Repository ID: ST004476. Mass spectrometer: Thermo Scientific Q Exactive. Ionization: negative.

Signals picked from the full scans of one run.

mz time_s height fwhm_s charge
100.986 309 4.9e4 13 -
156.064 309 4.5e4 7 -
211.097 309 1.3e5 5 -
207.990 309 1.1e5 16 -
343.073 309 9.6e4 7 -
164.000 309 8.7e4 45 -
213.149 309 8.1e4 12 -
199.134 309 6.4e4 6 -
241.144 309 5.1e4 8 -
79.957 310 1.8e5 36 -
123.963 310 1.2e5 9 -
159.103 310 6.4e4 39 -
492.133 310 5.9e4 6 -
403.095 311 7.7e4 7 -
173.118 311 5.5e4 70 -
130.040 311 5.3e4 32 -
163.076 311 5.1e4 134 -
164.035 311 7.8e4 83 -
122.025 312 1.0e5 12 -
167.071 312 8.6e4 13 -
183.066 312 5.6e4 13 -
94.991 312 5.0e4 15 -
195.811 312 8.8e4 9 -
145.087 312 7.2e4 74 -
165.040 312 6.7e4 8 -
144.012 312 5.0e4 12 -
116.112 313 2.2e5 3 -
198.075 313 2.0e5 30 -
290.103 313 1.9e5 5 -
228.160 313 1.8e5 13 -
141.071 313 1.4e5 8 -
228.084 313 1.2e5 5 -
198.090 313 5.7e4 5 -
305.172 313 5.6e4 6 -
98.967 314 2.3e5 14 -
116.973 314 2.0e5 29 -
118.970 314 7.1e4 23 -
135.045 314 1.4e5 14 -
352.122 314 1.1e5 5 -
141.070 315 1.5e5 21 -
214.145 315 7.1e4 22 -
134.895 315 1.8e5 14 -
197.808 315 9.8e4 12 -
100.023 315 5.5e4 28 -
199.805 315 4.9e4 11 -
140.963 316 1.5e5 15 -
122.025 316 1.0e5 9 -
136.892 316 5.5e4 14 -
111.020 317 2.3e5 117 -
143.021 317 1.7e5 49 -
143.915 317 6.8e4 15 -
310.996 317 5.1e4 8 -
209.949 318 2.1e5 9 1
114.936 318 2.1e5 38 -
166.014 318 8.9e4 82 -
162.839 318 6.5e4 14 -
160.842 318 6.4e4 14 -
146.908 318 1.0e5 31 -
187.861 318 8.8e4 11 -
355.981 318 8.6e4 8 -
99.926 318 7.3e4 16 -
273.000 318 6.8e4 9 -
246.003 318 6.7e4 7 -
418.001 318 5.9e4 8 -
189.858 318 5.7e4 12 -
127.897 319 3.6e5 45 -
181.009 319 6.9e4 36 -
180.923 319 7.1e4 19 -
120.035 320 2.7e5 114 -
165.040 321 6.8e4 6 -
206.010 321 3.8e5 17 -
118.993 322 2.2e5 11 -
236.971 322 1.4e5 50 -
105.954 322 9.5e4 28 -
138.860 322 5.4e4 27 -
254.981 322 3.3e5 20 -
136.863 322 2.9e5 25 -
288.013 322 7.8e4 13 -
132.982 322 4.9e4 16 -
127.001 323 1.1e5 48 -
122.025 323 1.1e5 20 -
281.996 323 4.7e4 15 -
134.866 324 3.9e5 27 -
116.032 324 1.2e5 4 -
76.012 324 7.0e4 47 -
136.862 325 1.0e5 26 -
326.053 325 7.3e4 8 -
202.029 325 7.1e4 43 -
237.091 325 2.4e5 12 -
501.664 325 6.4e4 4 -
296.135 325 5.9e4 12 -
525.664 325 5.0e4 6 -
308.099 326 8.0e4 11 -
264.033 326 4.8e4 29 -
106.986 326 1.3e5 45 -
129.019 327 2.9e5 25 -
234.976 328 4.1e5 47 -
119.077 328 2.0e5 6 -
368.108 329 2.6e5 24 -
195.077 329 1.8e5 6 -
261.047 329 8.7e4 6 -
153.067 329 5.7e4 6 -
375.141 329 5.1e4 6 -
241.930 329 1.4e5 17 -
96.962 330 4.6e4 8 -
105.019 331 1.5e5 22 -
203.023 331 1.5e5 47 -
218.033 331 1.3e5 25 -
135.045 331 1.3e5 6 -
146.046 331 1.0e5 21 -
133.051 331 8.4e4 45 -
441.122 331 7.4e4 25 -
201.038 331 1.5e5 28 -
232.975 331 5.3e4 43 -
360.071 332 2.8e5 9 1
261.059 332 1.9e5 26 -
202.026 332 1.2e5 45 -
299.006 332 8.7e4 28 -
96.962 332 5.6e4 6 -
223.020 332 1.9e5 40 -
321.068 332 8.3e4 25 -
463.093 332 5.8e4 26 -
540.134 332 5.3e4 9 -
153.017 333 1.2e5 29 -
173.045 333 6.3e4 44 -
305.023 333 5.4e4 24 -
321.080 333 3.4e5 26 -
158.939 334 1.5e5 39 -
218.006 334 1.1e5 43 -
135.045 334 9.2e4 4 -
283.029 334 9.2e4 28 -
403.083 334 8.4e4 27 -
264.072 334 8.4e4 17 -
186.113 334 5.0e4 46 -
369.109 334 4.9e4 28 -
105.955 335 1.0e5 33 -
179.134 335 9.8e4 9 -
199.038 335 8.7e4 12 -
239.197 335 5.5e4 7 -
118.994 335 2.4e5 22 -
241.931 335 1.4e5 7 -
178.979 335 1.3e5 19 -
238.958 335 6.9e4 10 -
88.997 335 4.9e4 36 -
114.028 336 1.2e5 24 -
360.123 336 2.5e5 22 1
105.019 336 2.3e5 4 -
165.019 336 1.9e5 18 -
217.037 336 9.3e4 23 -
205.052 336 7.8e4 21 -
166.984 336 5.0e4 55 -
246.981 336 4.9e4 15 -
539.089 336 4.8e4 17 -
84.009 337 2.6e5 168 -
119.077 337 2.5e5 5 -
242.172 337 1.4e5 9 -
191.020 337 1.3e5 31 -
179.133 337 1.2e5 9 -
106.024 337 1.0e5 28 -
239.195 337 7.3e4 20 -
89.051 337 5.0e4 22 -
277.033 338 1.1e5 28 -
245.028 338 5.8e4 28 -
96.962 338 5.6e4 8 -
107.994 339 1.0e5 53 -
135.045 339 9.3e4 5 -
419.141 339 6.8e4 19 -
97.029 339 6.0e4 29 -
419.048 339 4.7e4 23 -
105.019 339 2.9e5 4 -
85.029 339 2.6e5 27 -
114.056 339 1.5e5 21 -
95.014 339 1.2e5 22 -
162.049 339 1.1e5 22 -
131.035 340 4.5e5 26 1
149.045 340 3.3e5 24 -
72.993 340 2.5e5 39 -
517.107 340 1.4e5 15 1
187.072 340 2.5e5 13 -
547.168 340 2.1e5 22 -
241.081 340 1.7e5 22 -
231.098 341 5.6e4 12 -
133.014 341 5.4e4 22 -
90.028 342 1.7e5 33 -
125.024 342 9.5e4 22 -
225.062 342 7.8e4 25 -
263.097 342 3.5e5 8 1
281.108 342 3.1e5 8 1
223.046 342 7.7e4 25 -
116.044 342 6.5e4 57 -
546.172 342 5.9e4 21 -
147.068 342 4.6e4 6 -
242.176 343 3.5e5 3 -
105.019 343 3.1e5 3 -
135.045 343 1.0e5 4 -
243.160 343 6.0e4 43 -
240.036 343 5.4e4 22 -
366.109 344 4.5e5 25 -
178.978 344 8.7e4 7 -
381.101 345 1.8e5 25 -
263.038 345 4.7e4 26 -
228.081 345 1.9e5 16 -
105.019 346 2.8e5 4 -
135.045 346 1.1e5 5 -
102.028 346 6.8e4 30 -
125.018 346 4.2e5 15 -
242.176 346 3.5e5 11 -
216.099 346 6.3e4 14 -
98.007 347 1.3e5 15 -
408.145 347 8.1e4 15 -
221.067 347 8.0e4 28 -
219.977 347 6.1e4 14 -
245.043 348 4.1e5 14 -
255.047 348 1.3e5 18 -
102.056 349 3.5e5 20 -
111.947 349 1.2e5 16 -
140.963 349 1.2e5 17 -
143.991 350 2.5e5 42 -
174.992 350 1.5e5 45 -
146.908 350 8.4e4 5 -
159.030 350 7.6e4 20 -
314.946 350 2.2e5 44 -
135.045 350 9.8e4 2 -
141.071 351 1.2e5 16 -
106.025 351 9.6e4 9 -
162.940 352 1.7e5 4 -
397.075 352 7.8e4 3 -
419.057 352 6.6e4 2 -
135.030 353 1.6e5 24 -
165.040 353 1.0e5 33 -
136.863 353 8.8e4 4 -
264.072 353 1.9e5 2 -
375.010 353 6.8e4 3 -
106.041 353 6.8e4 10 -
104.035 353 4.9e4 29 -
281.108 354 4.1e5 2 -
177.040 354 3.1e5 3 -
149.945 354 2.5e5 3 -
237.061 354 2.3e5 3 -
207.051 354 1.9e5 3 -
148.062 354 1.7e5 66 -
103.957 354 1.6e5 3 -
235.181 354 1.4e5 3 -
147.030 354 1.1e5 25 -
168.067 354 9.5e4 4 -
215.051 354 6.6e4 2 -
180.037 354 6.4e4 2 -
266.187 354 5.2e4 5 -
180.041 354 4.9e4 9 -
233.086 355 3.2e5 2 -
135.045 355 1.6e5 6 -
322.124 355 1.2e5 2 -
197.049 355 7.6e4 6 -
533.008 355 5.9e4 3 -
332.953 355 5.2e4 3 -
346.260 355 5.0e4 2 -
206.067 355 4.8e4 4 -
118.993 355 2.4e5 13 -
435.031 355 2.0e5 6 -
97.977 356 1.8e5 3 -
187.001 356 1.0e5 7 -
134.945 356 8.9e4 6 -
214.049 356 8.6e4 6 -
238.093 356 6.2e4 3 -
158.997 356 4.0e5 8 -
145.968 356 7.1e4 8 -
160.968 356 5.9e4 3 -
219.006 356 5.6e4 6 -
158.057 357 1.9e5 5 -
688.809 357 1.2e5 8 -
230.923 357 9.4e4 5 -
228.064 357 7.7e4 3 -
337.974 357 7.4e4 3 -
150.056 357 5.5e4 6 -
134.943 357 4.1e5 9 -
159.053 357 3.6e5 7 -
434.948 357 3.1e5 9 -
256.947 357 2.0e5 10 -
338.929 357 1.8e5 5 -
355.919 357 1.7e5 4 -
552.894 357 1.7e5 5 -
353.157 357 1.6e5 6 -
412.957 357 1.2e5 6 -
328.900 357 9.4e4 5 -
426.877 357 7.4e4 2 -
982.740 357 7.2e4 3 -
746.833 357 6.7e4 6 -
356.941 358 4.3e5 6 1
354.924 358 3.5e5 8 -
506.888 358 3.1e5 8 -
744.852 358 3.0e5 5 1
454.918 358 2.5e5 5 -
137.996 358 2.3e5 11 -
299.002 358 1.7e5 12 -
532.924 358 1.4e5 6 -
353.160 358 1.3e5 4 -
352.734 358 1.2e5 5 -
882.765 358 9.9e4 5 -
356.922 358 9.1e4 7 -
884.761 358 7.1e4 4 -
330.898 358 6.9e4 4 -
353.210 358 6.4e4 5 -
154.509 358 5.3e4 5 -
550.878 358 4.2e5 7 -
648.856 358 2.7e5 7 1
686.811 358 2.4e5 7 1
258.964 358 1.9e5 6 -
784.788 358 1.9e5 7 -
314.980 358 1.7e5 15 -
508.886 358 1.3e5 6 -
453.896 358 9.0e4 6 -
604.864 358 8.0e4 5 -
786.786 358 7.9e4 6 -
590.831 358 7.2e4 5 -
410.909 359 2.0e5 6 -
114.980 359 1.9e5 6 -
352.731 359 1.6e5 6 -
552.876 359 1.5e5 7 -
240.952 359 1.3e5 8 -
842.829 359 1.3e5 6 -
588.834 359 1.2e5 13 -
844.827 359 1.0e5 6 -
436.906 359 7.2e4 4 -
494.957 359 6.9e4 3 -
257.942 359 6.4e4 10 -
650.871 359 5.7e4 5 -
158.925 360 3.3e5 7 -
160.993 360 3.2e5 10 -
171.006 360 1.1e5 8 -
172.985 360 1.1e5 10 -
409.915 360 6.5e4 6 -
510.933 360 6.3e4 5 -
255.099 360 1.9e5 7 -
144.973 360 1.8e5 10 -
212.957 360 1.5e5 9 -
396.979 360 8.4e4 7 -
158.058 361 2.1e5 7 -
490.857 361 1.4e5 11 -
139.976 361 1.3e5 4 -
436.946 361 5.5e4 7 -
151.051 361 4.9e4 8 -
121.039 361 2.7e5 7 -
338.969 361 9.7e4 10 -
92.011 361 8.6e4 6 -
141.071 361 8.4e4 3 -
165.020 361 7.1e4 9 -
156.935 361 6.8e4 6 -
161.963 361 5.3e4 7 -
786.766 361 4.9e4 4 -
141.031 362 5.4e4 10 -
118.994 362 2.3e5 10 -
394.878 362 5.5e4 3 -
265.093 362 5.0e4 6 -
161.045 363 1.0e5 13 -
114.980 364 1.6e5 9 -
135.045 364 1.2e5 7 -
150.056 364 5.0e4 5 -
146.046 364 4.9e4 9 -
103.957 364 1.9e5 3 -
180.059 364 5.6e4 2 -
146.046 364 5.2e4 6 -
147.068 365 1.7e5 6 -
293.176 365 1.2e5 14 -
233.086 365 8.5e4 5 -
265.075 365 8.3e4 5 -
237.062 365 8.0e4 5 -
166.050 365 6.8e4 7 -
180.956 365 6.6e4 3 -
492.855 365 5.4e4 8 -
352.213 365 4.9e4 5 -
235.973 365 4.6e4 6 -
313.104 365 2.5e5 2 -
94.981 365 2.1e5 5 -
150.002 365 2.1e5 9 -
392.880 365 1.9e5 11 -
105.955 365 1.2e5 5 -
322.124 365 1.2e5 6 1
108.046 365 1.1e5 13 -
124.040 365 1.1e5 16 -
168.066 365 1.0e5 5 -
197.049 365 8.9e4 5 -
346.260 365 8.5e4 5 -
284.267 365 8.0e4 9 -
207.051 365 6.8e4 4 -
311.169 365 6.3e4 6 -
389.291 365 6.2e4 7 -
139.051 365 6.2e4 7 -
76.012 365 5.8e4 8 -
180.037 365 5.1e4 5 -
222.098 365 5.0e4 8 -
279.092 365 4.9e4 3 -
120.017 365 4.9e4 4 -
223.028 365 4.7e4 7 -
417.322 365 4.7e4 6 -
119.077 366 2.6e5 10 -
241.156 366 2.1e5 12 1
235.181 366 1.9e5 5 1
95.025 366 1.8e5 14 -
114.936 366 1.6e5 10 -
136.040 366 9.6e4 13 -
